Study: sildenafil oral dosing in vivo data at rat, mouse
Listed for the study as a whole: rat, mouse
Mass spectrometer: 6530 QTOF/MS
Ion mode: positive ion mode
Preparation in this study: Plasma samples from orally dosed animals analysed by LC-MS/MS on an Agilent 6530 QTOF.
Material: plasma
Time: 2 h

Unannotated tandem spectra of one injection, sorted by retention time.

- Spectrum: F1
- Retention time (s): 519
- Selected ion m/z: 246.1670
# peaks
- 100.9253[68]
- 104.0427[15]
- 104.0596[18]
- 105.0690[38]
- 105.0970[18]
- 107.0823[100]
- 107.9095[27]
- 109.0643[33]
- 109.0920[16]
- 112.9651[13]
- 113.0223[19]
- 114.9813[24]
- 115.0698[24]
- 116.0415[14]
- 117.0668[13]
- 118.9230[46]
- 119.0805[49]
- 121.0749[22]
- 122.9422[14]
- 123.0737[37]
- 125.0639[31]
- 129.0618[61]
- 130.0604[13]
- 137.9700[13]
- 147.1153[37]
- 162.0085[15]
- 175.0467[16]
- 175.0748[14]

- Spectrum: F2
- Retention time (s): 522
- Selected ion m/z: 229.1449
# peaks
- 100.9303[39]
- 101.0395[16]
- 101.0749[5]
- 103.0123[17]
- 103.0511[7]
- 105.0668[9]
- 106.9836[6]
- 107.0775[5]
- 107.9271[12]
- 108.9848[13]
- 109.0600[13]
- 109.0979[10]
- 110.9933[5]
- 111.0411[8]
- 112.9592[10]
- 117.0575[11]
- 120.9582[14]
- 123.0805[14]
- 123.1004[8]
- 128.0480[100]
- 129.0621[20]
- 134.8877[17]
- 138.9138[5]
- 140.9535[35]
- 145.0695[17]
- 146.0901[5]
- 203.0878[6]
- 204.0862[9]

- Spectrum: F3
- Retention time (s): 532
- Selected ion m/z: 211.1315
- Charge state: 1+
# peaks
- 101.9632[21]
- 103.0679[15]
- 104.9633[31]
- 105.0771[35]
- 109.0683[48]
- 110.0799[41]
- 115.0491[32]
- 117.0772[23]
- 118.9928[16]
- 119.0475[25]
- 120.9538[100]
- 121.1038[28]
- 122.9438[35]
- 123.0750[46]
- 128.0431[43]
- 130.0699[24]
- 131.9286[37]
- 133.9229[19]
- 134.8892[43]
- 134.9296[17]
- 135.8954[49]
- 138.9344[21]
- 148.0382[30]
- 153.0639[20]
- 156.0533[25]
- 156.9640[21]
- 157.2029[44]
- 190.8410[30]

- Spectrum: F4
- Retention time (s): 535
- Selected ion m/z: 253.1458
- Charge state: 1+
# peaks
- 102.9659[30]
- 102.9909[43]
- 105.0668[33]
- 105.0898[21]
- 107.0796[24]
- 108.9650[59]
- 109.0663[57]
- 110.0982[22]
- 111.0452[24]
- 114.9630[20]
- 117.0001[100]
- 117.0671[38]
- 119.0087[39]
- 119.0844[39]
- 121.1024[23]
- 122.0932[35]
- 123.0781[77]
- 123.1054[38]
- 124.9450[29]
- 130.0702[23]
- 133.1004[53]
- 137.0985[46]
- 139.0404[35]
- 141.0670[46]
- 147.1154[41]
- 171.9645[59]
- 192.0432[33]
- 224.1196[23]

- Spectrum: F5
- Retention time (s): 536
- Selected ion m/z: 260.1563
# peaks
- 100.9402[27]
- 101.0677[55]
- 105.0712[100]
- 106.0736[22]
- 109.1036[20]
- 109.9684[61]
- 110.0657[31]
- 113.9727[23]
- 114.9469[33]
- 116.0392[37]
- 118.0844[29]
- 119.0804[98]
- 121.0953[43]
- 123.0745[48]
- 124.0849[23]
- 125.0511[29]
- 125.0845[24]
- 132.0865[20]
- 136.9252[29]
- 139.0637[20]
- 140.9595[22]
- 146.9603[21]
- 148.9452[29]
- 157.1038[23]
- 161.0920[31]
- 172.0764[22]
- 174.9447[25]
- 176.9358[26]

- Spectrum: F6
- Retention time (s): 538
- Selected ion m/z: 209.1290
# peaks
- 101.9743[21]
- 102.8726[36]
- 103.0000[30]
- 105.0342[74]
- 105.0668[72]
- 108.1042[25]
- 115.0538[35]
- 117.0623[27]
- 117.0868[24]
- 118.0799[22]
- 119.0881[26]
- 121.0899[51]
- 125.0059[31]
- 129.1189[23]
- 133.9075[63]
- 134.0549[44]
- 134.8965[100]
- 135.0687[53]
- 139.0842[21]
- 140.8944[100]
- 141.0685[83]
- 141.1066[43]
- 144.8955[22]
- 145.9907[47]
- 158.0473[27]
- 165.0425[54]
- 167.8599[20]
- 169.0711[34]

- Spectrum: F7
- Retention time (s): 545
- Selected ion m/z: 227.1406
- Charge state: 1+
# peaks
- 100.9321[63]
- 105.0713[77]
- 106.0785[21]
- 107.0477[28]
- 109.0686[25]
- 109.1025[46]
- 112.0817[57]
- 114.9492[22]
- 115.0452[30]
- 116.0570[22]
- 117.0688[32]
- 118.9744[33]
- 119.0837[32]
- 120.0564[30]
- 120.0734[24]
- 120.9565[78]
- 121.1076[24]
- 123.0819[43]
- 126.0310[19]
- 126.9159[21]
- 127.9427[29]
- 127.9893[30]
- 128.0565[20]
- 134.8967[38]
- 138.0789[34]
- 149.0880[56]
- 152.9018[100]
- 181.0811[24]

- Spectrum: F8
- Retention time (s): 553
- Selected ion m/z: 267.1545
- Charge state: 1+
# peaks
- 100.9253[27]
- 101.9686[67]
- 102.0338[29]
- 104.9593[36]
- 104.9907[20]
- 105.0682[56]
- 108.9096[25]
- 110.0637[32]
- 110.0960[20]
- 111.0358[16]
- 116.9939[17]
- 118.9160[16]
- 119.0863[100]
- 121.9511[18]
- 123.0765[48]
- 129.0694[27]
- 134.8905[32]
- 135.0767[20]
- 137.9738[38]
- 144.9154[19]
- 148.0732[28]
- 151.0497[28]
- 152.9022[32]
- 157.0953[25]
- 159.0778[34]
- 169.0333[18]
- 194.8853[20]
- 194.9842[23]

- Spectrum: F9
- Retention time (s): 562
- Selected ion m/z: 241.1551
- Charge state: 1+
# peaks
- 100.9331[98]
- 100.9575[48]
- 101.9303[27]
- 102.0283[34]
- 103.0509[22]
- 104.0318[52]
- 105.0728[62]
- 109.0613[26]
- 109.9683[27]
- 110.0943[59]
- 110.9964[44]
- 111.0398[28]
- 111.0988[40]
- 114.0082[27]
- 114.9564[23]
- 119.0247[33]
- 120.9519[80]
- 121.0618[23]
- 121.1049[31]
- 122.9421[29]
- 123.0774[100]
- 129.0739[30]
- 130.0032[24]
- 135.0084[32]
- 138.0843[23]
- 153.0572[20]
- 155.1192[35]
- 156.9624[37]

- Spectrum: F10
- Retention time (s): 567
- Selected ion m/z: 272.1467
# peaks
- 105.0647[68]
- 108.0760[56]
- 109.0613[95]
- 111.0466[89]
- 111.0744[44]
- 112.0448[58]
- 115.0521[35]
- 117.0707[51]
- 119.9737[36]
- 123.0786[100]
- 125.8747[38]
- 129.9292[46]
- 133.0616[42]
- 133.1068[39]
- 137.0020[33]
- 137.0574[33]
- 138.0720[36]
- 138.9677[33]
- 140.0360[73]
- 141.0668[75]
- 145.0653[41]
- 146.1047[48]
- 151.1109[41]
- 152.9009[41]
- 160.0836[38]
- 164.9807[51]
- 172.9522[71]
- 185.1845[35]

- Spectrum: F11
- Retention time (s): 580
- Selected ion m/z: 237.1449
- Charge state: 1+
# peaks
- 100.0647[19]
- 102.0277[23]
- 103.0522[24]
- 104.0523[28]
- 105.0669[100]
- 107.0509[41]
- 107.0810[23]
- 111.0780[35]
- 113.9772[21]
- 117.0047[27]
- 117.0687[23]
- 117.9935[23]
- 119.0800[21]
- 121.0869[25]
- 123.0782[81]
- 130.0769[25]
- 134.0247[20]
- 137.0914[22]
- 138.9258[25]
- 139.0533[19]
- 140.0898[28]
- 147.0395[20]
- 158.0936[31]
- 162.8942[24]
- 166.0666[25]
- 180.0896[32]
- 193.0795[20]
- 195.1514[27]

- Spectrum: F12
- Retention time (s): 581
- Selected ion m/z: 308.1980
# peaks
- 100.0853[13]
- 105.0694[9]
- 108.0396[8]
- 111.0853[10]
- 118.9153[5]
- 121.0680[19]
- 122.9428[6]
- 123.0767[17]
- 123.1056[5]
- 129.0648[8]
- 133.0957[5]
- 136.1072[11]
- 140.8790[5]
- 148.8996[9]
- 150.9153[7]
- 152.9822[6]
- 154.0705[5]
- 156.8741[6]
- 156.9381[5]
- 157.9199[10]
- 157.9437[5]
- 159.1102[9]
- 167.9194[9]
- 179.0552[5]
- 187.1321[7]
- 196.1307[100]
- 196.2285[6]
- 197.1329[19]
